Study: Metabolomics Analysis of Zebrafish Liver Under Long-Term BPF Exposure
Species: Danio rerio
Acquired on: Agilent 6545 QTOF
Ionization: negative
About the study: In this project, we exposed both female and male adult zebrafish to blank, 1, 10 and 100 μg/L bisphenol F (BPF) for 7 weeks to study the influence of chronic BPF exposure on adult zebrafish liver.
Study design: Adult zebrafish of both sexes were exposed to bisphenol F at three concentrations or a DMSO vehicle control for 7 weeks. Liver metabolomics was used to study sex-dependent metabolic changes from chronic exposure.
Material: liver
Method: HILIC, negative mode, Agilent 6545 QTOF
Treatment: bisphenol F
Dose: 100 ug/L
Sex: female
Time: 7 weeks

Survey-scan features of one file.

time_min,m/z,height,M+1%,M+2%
2.40,579.1,5.7e2,-,-
2.45,143.1,5.4e2,-,-
2.47,405.1,4.1e3,20,-
2.50,236.0,9.6e2,-,-
2.50,468.1,5.2e2,-,-
2.50,273.1,4.5e2,-,-
2.53,357.1,5.2e2,-,-
2.55,87.0,4.4e2,-,-
2.57,115.1,6.2e2,-,-
2.60,104.0,2.4e3,-,-
2.62,187.0,8.9e2,-,-
2.68,221.0,3.2e3,-,-
2.68,92.0,6.3e2,-,-
2.68,149.0,5.2e2,-,-
2.70,117.0,2.4e3,-,-
2.70,89.0,1.8e3,-,-
2.72,395.0,6.8e2,-,-
2.75,115.1,5.9e2,-,-
2.77,263.0,1.1e3,-,-
2.78,166.0,3.6e3,-,-
2.78,171.0,5.9e2,-,-
2.80,143.1,4.4e2,-,-
2.82,266.1,5.9e2,-,-
2.83,134.0,3.8e3,7,-
2.83,196.0,8.4e2,-,-
2.85,87.0,5.0e2,-,-
2.90,166.1,2.7e3,-,-
2.92,210.0,3.1e3,-,-
2.93,196.0,2.3e3,-,-
2.95,91.0,7.5e2,-,-
2.95,143.1,5.4e2,-,-
3.00,196.0,2.6e3,12,-
3.05,89.0,1.4e4,3,-
3.05,103.0,8.8e2,-,-
3.07,293.2,5.1e2,-,-
3.07,272.9,4.2e2,-,-
3.10,392.1,4.1e2,-,-
3.15,143.1,5.3e2,-,-
3.16,375.1,7.0e3,21,-
3.16,218.1,2.9e3,13,-
3.16,586.2,4.7e2,-,-
3.18,111.0,2.2e3,-,-
3.18,157.1,5.8e2,-,-
3.18,619.2,5.6e2,-,-
3.20,549.1,8.7e2,-,-
3.20,243.1,5.6e2,-,-
3.23,177.0,1.9e3,-,-
3.25,204.0,4.0e2,-,-
3.26,75.0,7.1e2,-,-
3.26,143.1,5.9e2,-,-
3.26,93.0,4.7e2,-,-
3.28,115.1,6.0e2,-,-
3.30,145.0,1.6e3,-,-
3.31,73.0,8.1e2,-,-
3.33,127.0,8.3e2,-,-
3.35,160.1,7.4e2,-,-
3.38,169.0,1.4e3,-,-
3.40,87.0,4.4e2,-,-
3.41,135.0,6.3e2,-,-
3.48,154.0,1.4e3,-,-
3.48,157.1,5.5e2,-,-
3.53,326.0,1.3e3,-,-
3.56,80.0,4.3e2,-,-
3.60,152.0,3.6e4,-,-
3.66,123.9,4.2e2,-,-
3.68,153.0,1.2e3,-,-
3.68,169.1,5.6e2,-,-
3.71,89.0,7.8e2,-,-
3.78,91.0,5.5e3,-,-
3.81,344.0,1.2e3,-,-
3.83,149.0,8.4e2,-,-
3.83,269.1,6.0e2,-,-
3.86,227.0,1.3e3,-,-
3.86,99.0,1.0e3,-,-
3.86,173.0,8.8e2,-,-
3.88,164.1,2.3e3,13,-
3.88,229.0,4.9e2,-,-
3.88,111.0,4.3e2,-,-
3.89,129.0,1.6e3,-,-
3.93,254.0,5.1e2,-,-
3.94,317.0,4.6e2,-,-
3.96,157.1,4.0e2,-,-
3.98,143.1,4.3e2,-,-
3.99,283.3,7.6e2,-,-
4.01,169.1,1.3e3,-,-
4.04,178.1,8.0e3,6,-
4.04,116.1,3.1e3,-,-
4.06,162.1,1.2e3,-,-
4.09,384.2,9.1e2,-,-
4.13,267.1,7.8e3,11,-
4.13,135.0,5.5e3,-,-
4.14,130.1,9.0e3,6,-
4.16,160.1,7.1e2,-,-
4.16,158.1,6.1e2,-,-
4.16,470.2,4.1e2,-,-
4.18,202.1,5.3e2,-,-
4.18,264.1,4.8e2,-,-
4.24,317.0,1.0e3,-,-
4.29,537.7,5.1e2,-,-
4.31,320.1,1.3e3,-,-
4.33,346.1,4.4e2,-,-
4.33,301.0,4.2e2,-,-
4.33,524.7,4.0e2,-,-
4.34,179.0,5.6e2,-,-
4.39,300.0,4.8e2,-,-
4.42,376.9,5.0e2,-,-
4.44,299.0,2.6e3,-,-
4.44,91.0,2.2e3,-,-
4.44,343.1,2.1e3,22,-
4.44,151.0,1.0e3,-,-
4.47,128.0,1.3e4,5,-
4.47,302.0,4.1e2,-,-
4.49,125.0,5.4e4,2,3
4.49,80.0,1.3e3,-,-
4.49,196.1,8.5e2,-,-
4.49,277.0,5.0e2,-,-
4.51,315.0,1.3e3,-,-
4.51,187.0,1.2e3,-,-
4.51,144.0,9.9e2,-,-
4.52,146.0,3.1e3,-,-
4.52,138.0,1.2e3,-,-
4.54,189.0,9.0e3,6,13
4.54,179.1,2.7e3,-,-
4.54,203.0,5.7e2,-,-
4.56,218.0,7.8e2,-,-
4.56,87.0,4.0e2,-,-
4.59,148.0,1.0e3,-,-
4.61,252.9,3.2e3,12,-
4.61,330.9,5.3e2,-,-
4.62,203.1,1.4e3,-,-
4.62,140.9,1.2e3,-,-
4.62,142.9,1.0e3,-,-
4.64,80.9,1.0e4,-,-
4.64,78.9,7.9e3,-,-
4.64,254.9,3.5e3,14,-
4.64,270.9,2.1e3,-,-
4.64,272.9,1.8e3,-,-
4.64,332.9,5.7e2,-,-
4.67,91.0,4.1e3,-,-
4.69,143.1,4.4e2,-,-
4.71,202.1,2.0e3,-,-
4.74,173.0,2.3e3,-,-
4.74,153.0,7.5e2,-,-
4.74,171.0,6.9e2,-,-
4.74,154.9,5.3e2,-,-
4.74,184.1,4.4e2,-,-
4.76,116.9,8.2e2,-,-
4.76,236.1,4.0e2,-,-
4.77,171.1,2.0e3,-,-
4.77,146.1,7.8e2,-,-
4.79,105.0,7.4e2,-,-
4.81,123.9,6.4e2,-,-
4.81,348.9,5.8e2,-,-
4.82,210.9,2.6e3,-,-
4.84,208.9,5.8e3,11,-
4.84,173.1,1.9e3,-,-
4.84,175.1,6.8e2,-,-
4.84,286.9,6.6e2,-,-
4.84,330.9,4.7e2,-,-
4.86,227.0,3.9e3,-,-
4.86,132.0,1.3e3,-,-
4.86,246.1,9.8e2,-,-
4.86,131.0,8.3e2,-,-
4.86,134.9,7.6e2,-,-
4.86,206.0,5.3e2,-,-
4.86,92.9,4.6e2,-,-
4.87,97.0,1.5e4,-,-
4.87,99.0,4.7e3,-,-
4.87,134.9,1.2e3,-,-
4.87,133.0,1.0e3,-,-
4.87,132.9,7.6e2,-,-
4.87,212.0,7.2e2,-,-
4.87,197.8,5.1e2,-,-
4.87,195.8,4.5e2,-,-
4.87,312.9,4.2e2,-,-
4.89,229.0,1.5e3,-,-
4.91,212.0,9.7e2,-,-
4.92,116.1,3.8e3,-,-
4.92,149.0,8.4e2,-,-
4.94,346.9,6.0e2,-,-
4.94,163.0,4.1e2,-,-
4.96,125.9,4.8e2,-,-
4.97,217.0,6.5e2,-,-
4.99,114.1,7.2e3,6,-
4.99,135.0,3.4e3,-,-
4.99,215.0,2.4e3,-,-
4.99,129.0,1.8e3,-,-
5.01,174.0,7.0e2,-,-
5.02,191.0,2.5e3,-,-
5.04,138.0,3.0e3,-,-
5.04,282.1,1.1e3,-,-
5.04,220.1,4.8e2,-,-
5.04,312.0,4.2e2,-,-
5.07,173.0,9.4e3,-,-
5.07,71.0,6.8e2,-,-
5.09,361.0,7.2e2,-,-
5.09,161.0,6.1e2,-,-
5.09,113.0,4.7e2,-,-
5.10,310.1,1.4e3,23,-
5.10,237.1,4.1e2,-,-
